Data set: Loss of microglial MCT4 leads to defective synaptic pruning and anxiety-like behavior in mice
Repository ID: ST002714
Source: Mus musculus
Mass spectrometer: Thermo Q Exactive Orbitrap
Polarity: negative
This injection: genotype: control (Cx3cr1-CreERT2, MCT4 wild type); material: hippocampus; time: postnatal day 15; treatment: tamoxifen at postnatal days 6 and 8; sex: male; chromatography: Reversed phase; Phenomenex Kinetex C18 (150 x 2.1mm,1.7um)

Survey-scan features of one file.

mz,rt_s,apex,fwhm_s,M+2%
91.029,4,7.0e4,2,-
69.008,4,3.9e4,3,-
82.028,5,7.3e4,11,-
91.028,7,5.5e4,3,-
83.026,10,4.2e3,7,-
96.968,10,9.6e4,18,-
146.027,11,3.9e3,9,-
99.018,12,1.0e5,7,-
69.008,12,4.1e4,13,-
199.133,12,4.2e3,23,-
99.005,12,5.8e4,27,-
185.081,14,4.1e3,27,-
168.040,14,3.8e3,9,-
99.924,15,1.2e4,29,-
116.933,15,4.4e3,27,-
200.892,15,3.6e3,24,-
164.956,15,3.6e3,8,-
194.960,16,4.7e3,27,-
165.931,16,4.7e3,25,-
116.923,16,7.2e3,23,-
100.998,17,6.0e4,6,-
80.000,17,5.6e3,16,-
99.018,18,1.0e5,7,-
84.989,18,9.7e4,4,-
95.979,18,7.4e4,18,-
95.023,18,5.4e4,13,-
193.926,18,7.2e3,24,-
192.928,18,5.1e3,25,-
119.060,18,4.1e3,15,-
178.944,18,3.9e3,8,-
113.987,19,5.9e3,23,-
142.024,19,4.0e3,16,-
156.040,19,3.7e3,10,-
146.027,19,3.7e3,12,-
142.981,20,4.5e3,11,-
84.989,21,9.4e4,5,-
108.922,21,4.8e3,23,-
150.066,22,9.1e3,11,-
76.968,23,5.8e4,10,-
153.066,23,3.7e3,8,-
130.058,23,3.6e3,25,-
99.018,25,9.1e4,20,-
84.989,25,8.5e4,7,-
746.513,25,8.6e3,2,-
94.982,25,7.3e3,7,-
130.982,25,4.8e3,9,-
193.072,25,4.2e3,7,-
149.936,26,9.0e3,17,-
94.982,26,7.5e3,6,-
236.992,27,4.1e3,10,-
100.998,27,6.7e4,4,-
274.883,27,4.1e3,11,-
172.993,28,1.3e4,11,-
220.995,28,6.8e3,6,-
178.932,28,5.9e3,7,-
284.990,28,4.9e3,17,-
161.912,28,4.5e3,13,-
184.937,28,3.9e3,8,-
174.955,29,9.5e4,10,-
146.960,29,8.7e4,11,-
174.991,29,6.4e4,10,-
118.965,29,4.8e4,9,-
132.980,29,4.6e4,10,-
207.941,29,2.1e4,27,-
163.951,29,2.1e4,22,-
196.943,29,1.9e4,11,-
187.009,29,1.8e4,12,-
224.938,29,1.7e4,9,-
210.958,29,1.4e4,15,-
150.937,29,1.3e4,9,-
252.969,29,8.6e3,7,-
228.964,29,8.0e3,4,-
89.924,29,7.4e3,24,-
172.885,29,7.1e3,10,-
116.923,29,7.0e3,7,-
222.976,29,6.6e3,6,-
270.975,29,6.3e3,10,-
158.977,29,5.9e3,9,-
109.940,29,5.2e3,24,-
256.959,29,5.2e3,8,-
208.960,29,5.2e3,15,-
144.998,29,5.0e3,13,-
179.946,29,4.8e3,17,-
152.970,29,4.4e3,16,-
180.965,29,4.0e3,7,-
238.954,29,1.8e4,9,-
159.014,29,5.3e3,12,-
242.979,29,4.1e3,7,-
201.025,30,2.1e4,12,-
206.979,30,4.5e3,12,-
216.050,30,1.0e5,3,-
342.044,30,9.8e4,2,-
240.051,30,3.6e4,3,-
370.055,30,3.3e4,3,-
128.526,30,2.9e4,2,-
172.060,30,2.5e4,2,-
419.987,30,2.2e4,2,-
121.518,30,1.9e4,2,-
137.531,30,1.2e4,3,-
607.174,31,3.7e4,2,-
289.009,31,2.5e4,2,-
242.027,31,9.2e4,2,-
231.031,31,6.7e4,3,-
478.131,31,6.3e4,1,-
200.055,31,5.1e4,3,-
201.561,31,4.4e4,2,-
289.981,31,4.1e4,2,-
579.026,31,3.8e4,2,-
290.979,31,3.3e4,2,-
205.034,31,3.0e4,5,-
353.004,31,3.0e4,2,-
276.963,31,2.9e4,2,-
244.046,31,2.7e4,2,-
628.054,31,2.4e4,1,-
291.977,31,2.3e4,2,-
418.029,31,1.9e4,1,-
320.978,31,1.7e4,2,-
113.023,31,1.5e4,3,-
142.050,31,1.4e4,2,-
130.533,31,1.4e4,3,-
349.088,32,8.4e4,2,-
387.035,32,8.0e4,2,-
274.966,32,7.8e4,2,-
194.996,32,6.7e4,2,-
479.108,32,6.2e4,1,-
98.954,32,6.0e4,2,-
247.057,32,5.8e4,2,-
330.044,32,5.8e4,2,-
293.990,32,5.8e4,1,-
562.083,32,5.7e4,1,-
256.043,32,5.3e4,2,-
281.045,32,5.0e4,2,-
67.343,32,4.8e4,2,-
588.074,32,4.6e4,2,-
302.099,32,4.4e4,2,-
275.964,32,3.7e4,1,-
402.994,32,3.7e4,3,-
536.068,32,3.6e4,2,-
336.050,32,3.4e4,5,-
210.028,32,3.3e4,3,-
271.971,32,3.3e4,2,-
406.005,32,3.2e4,2,-
306.939,32,3.2e4,2,-
152.985,32,3.0e4,2,-
175.997,32,2.7e4,3,-
137.039,32,2.5e4,2,-
405.008,32,2.0e4,2,-
230.981,32,1.9e4,1,-
100.932,32,1.7e4,4,-
309.039,32,1.5e4,2,-
196.975,32,1.3e4,2,-
353.029,32,1.2e4,2,-
112.039,32,9.0e4,2,-
275.017,32,7.8e4,3,-
232.939,32,6.4e4,2,-
231.061,32,4.4e4,2,-
604.069,32,4.3e4,2,-
421.987,32,4.2e4,1,-
159.984,32,2.6e4,3,-
282.521,32,9.3e4,2,-
182.995,32,8.6e4,2,-
306.066,32,8.5e4,2,-
176.526,32,8.0e4,3,-
333.028,32,5.9e4,2,-
464.080,32,5.1e4,1,-
131.033,32,5.0e4,2,-
236.023,32,4.2e4,2,-
334.026,32,3.3e4,2,-
564.090,32,3.1e4,2,-
473.080,32,2.7e4,1,-
866.102,32,2.7e4,1,-
533.101,32,2.6e4,1,-
99.044,32,2.5e4,3,-
580.090,32,2.3e4,1,-
352.045,32,1.9e4,2,-
151.526,32,1.6e4,2,-
99.007,32,1.4e4,2,-
163.023,32,1.4e4,2,-
582.073,33,9.6e4,1,-
447.031,33,9.2e4,1,-
358.947,33,9.1e4,2,-
103.002,33,7.5e4,2,-
246.939,33,7.3e4,2,-
399.009,33,6.5e4,2,-
497.092,33,6.4e4,1,-
467.043,33,6.1e4,2,-
558.064,33,5.4e4,2,-
328.936,33,5.0e4,1,-
210.909,33,4.6e4,2,-
363.034,33,4.6e4,3,-
307.958,33,4.5e4,2,-
442.016,33,4.5e4,3,-
308.956,33,4.3e4,2,-
382.100,33,4.2e4,2,-
202.949,33,4.0e4,2,-
317.098,33,3.4e4,3,-
560.078,33,3.4e4,1,-
386.033,33,3.0e4,2,-
248.934,33,2.5e4,2,-
618.085,33,2.4e4,1,-
144.065,33,2.4e4,2,-
134.046,33,2.3e4,2,-
261.038,33,2.3e4,2,-
422.953,33,2.1e4,2,-
459.030,33,9.5e4,2,-
617.028,33,9.2e4,2,-
293.999,33,8.8e4,1,-
378.981,33,7.9e4,2,-
371.014,33,6.8e4,2,-
284.978,33,6.2e4,2,-
476.957,33,5.8e4,1,-
230.990,33,5.5e4,1,-
243.027,33,5.4e4,2,-
553.047,33,5.0e4,2,-
369.021,33,3.3e4,2,-
280.023,33,3.2e4,3,-
178.883,33,3.2e4,1,-
159.065,33,1.9e4,1,-
622.079,33,9.3e4,2,-
577.058,33,8.5e4,2,-
705.045,33,8.1e4,1,-
208.961,33,8.1e4,2,-
197.894,33,5.9e4,2,-
417.020,33,4.3e4,1,-
637.079,33,4.0e4,1,-
398.025,33,3.7e4,1,-
158.938,33,3.5e4,3,-
709.119,33,3.2e4,4,-
397.039,33,2.6e4,1,-
204.998,33,2.3e4,4,-
710.097,34,9.5e4,2,-
640.969,34,8.8e4,1,-
392.059,34,8.6e4,2,-
288.083,34,7.6e4,3,-
314.905,34,7.0e4,2,-
671.075,34,6.9e4,2,-
196.950,34,5.4e4,2,-
287.017,34,4.8e4,4,-
402.037,34,4.6e4,1,-
282.084,34,3.4e4,2,-
192.990,34,3.0e4,3,-
178.939,34,2.3e4,2,-
480.076,34,8.7e4,2,-
241.011,34,8.7e4,3,-
189.051,34,8.3e4,2,-
233.077,34,7.5e4,2,-
274.104,34,7.0e4,2,-
118.925,34,5.1e4,9,-
376.064,34,4.7e4,2,-
331.071,34,4.5e4,1,-
315.080,34,4.2e4,2,-
80.962,34,3.8e4,3,-
470.081,34,3.7e4,2,-
331.045,34,3.5e4,3,-
219.061,34,3.0e4,2,-
290.099,34,2.9e4,3,-
281.969,34,2.4e4,5,-
279.566,34,1.0e5,2,-
275.125,34,9.4e4,2,-
111.007,34,8.9e4,4,-
290.088,34,8.2e4,2,-
231.098,34,8.2e4,2,-
253.049,34,7.9e4,2,-
344.075,34,7.7e4,2,-
321.087,34,7.6e4,1,-
84.007,34,7.4e4,6,-
203.066,34,7.2e4,2,-
475.989,34,6.9e4,2,-
248.968,34,6.9e4,2,-
85.028,34,6.6e4,4,-
154.974,34,6.0e4,3,-
251.988,34,6.0e4,2,-
183.969,34,5.8e4,1,-
193.034,34,5.7e4,2,-
238.939,34,5.5e4,2,-
69.008,34,4.7e4,24,-
193.023,34,4.6e4,3,-
224.924,34,4.4e4,2,-
560.139,34,4.4e4,2,-
150.888,34,4.3e4,2,-
163.839,34,4.2e4,1,-
260.088,34,4.2e4,3,-
684.011,34,4.2e4,2,-
99.924,34,3.2e4,2,-
301.065,34,3.1e4,3,-
289.115,34,2.9e4,2,-
540.065,34,2.9e4,2,-
324.093,34,2.7e4,1,-
240.937,34,2.6e4,2,-
345.023,34,2.6e4,3,-
187.041,35,1.0e5,1,-
378.012,35,1.0e5,1,-
379.007,35,8.6e4,1,-
98.965,35,8.5e4,2,-
142.997,35,8.5e4,2,-
72.991,35,8.5e4,3,-
294.029,35,8.4e4,2,-
155.864,35,7.9e4,1,-
519.031,35,7.6e4,1,-
530.105,35,7.5e4,2,-
287.052,35,7.5e4,1,-
279.083,35,7.4e4,2,-
152.001,35,7.2e4,2,-
309.046,35,6.3e4,2,-
242.990,35,6.1e4,2,-
263.070,35,6.1e4,1,-
112.953,35,5.9e4,2,-
116.034,35,5.8e4,2,-
105.018,35,5.3e4,2,-
95.951,35,5.1e4,2,-
219.969,35,5.1e4,3,-
239.937,35,5.0e4,3,-
315.096,35,4.9e4,2,-
320.055,35,4.9e4,3,-
568.107,35,4.6e4,1,-
138.889,35,4.4e4,3,-
118.898,35,4.2e4,3,-
442.088,35,4.0e4,2,-
229.082,35,4.0e4,2,-
429.058,35,3.9e4,2,-
92.926,35,3.7e4,3,-
141.007,35,3.7e4,2,-
464.046,35,3.5e4,2,-
206.001,35,3.4e4,3,-
100.998,35,9.7e4,3,-
566.105,35,8.4e4,2,-
189.039,35,8.1e4,2,-
122.984,35,7.0e4,3,-
470.130,35,6.4e4,1,-
154.927,35,6.0e4,4,-
187.000,35,4.4e4,3,-
334.082,35,4.4e4,1,-
464.096,35,3.9e4,1,-
562.073,35,3.7e4,1,-
163.023,35,3.6e4,2,-
359.054,35,3.2e4,2,-
455.084,35,2.8e4,4,-
456.115,35,2.8e4,1,-
182.058,35,9.5e4,4,-
529.121,35,8.5e4,1,-
134.045,35,8.4e4,2,-
694.100,35,7.4e4,2,-
281.068,35,7.4e4,2,-
670.140,35,4.9e4,1,-
585.052,35,4.7e4,1,-
479.093,35,4.3e4,1,-
99.006,35,4.1e4,4,-
630.161,35,3.2e4,2,-
466.014,35,2.1e4,2,-
489.142,36,7.0e4,2,-
199.037,36,6.1e4,3,-
627.098,36,4.0e4,1,-
133.990,36,3.9e4,3,-
406.001,36,2.9e4,2,-
100.002,36,2.4e4,7,-
469.077,36,2.4e4,2,-
217.015,36,2.3e4,2,-
445.980,36,2.1e4,2,-
328.058,36,7.7e4,3,-
197.969,36,5.3e4,4,-
223.926,36,3.4e4,4,-
120.055,36,1.6e4,2,-
426.035,36,2.8e4,3,-
158.892,36,2.1e4,3,-
192.957,36,1.9e4,4,-
263.058,36,1.3e4,1,-
249.966,37,2.7e4,4,-
233.955,37,1.9e4,2,-
199.966,37,1.7e4,2,-
168.027,37,9.1e4,2,-
247.970,37,8.0e4,3,-
259.970,37,5.8e4,4,-
347.102,37,5.5e4,2,-
244.058,37,5.4e4,2,-
229.998,37,2.8e4,2,-
244.013,37,2.8e4,3,-
201.024,37,2.6e4,2,-
123.055,37,2.5e4,2,-
254.958,37,2.5e4,3,-
331.071,37,2.5e4,2,-
164.956,37,2.4e4,2,-
217.988,37,2.2e4,3,-
369.021,37,1.9e4,2,-
189.863,37,1.6e4,2,-
152.926,38,6.8e4,1,-
118.965,38,4.6e4,1,-
236.971,38,4.6e4,2,-
449.033,38,4.4e4,1,-
194.936,38,4.3e4,2,-
177.967,38,4.3e4,2,-
537.050,38,4.0e4,2,-
202.002,38,3.7e4,2,-
536.067,38,3.4e4,2,-
207.998,38,2.5e4,2,-
101.034,38,2.3e4,3,-
180.921,38,2.2e4,2,-
136.961,38,2.0e4,2,-
161.893,38,1.9e4,2,-
139.050,38,1.6e4,2,-
277.032,38,9.1e4,2,-
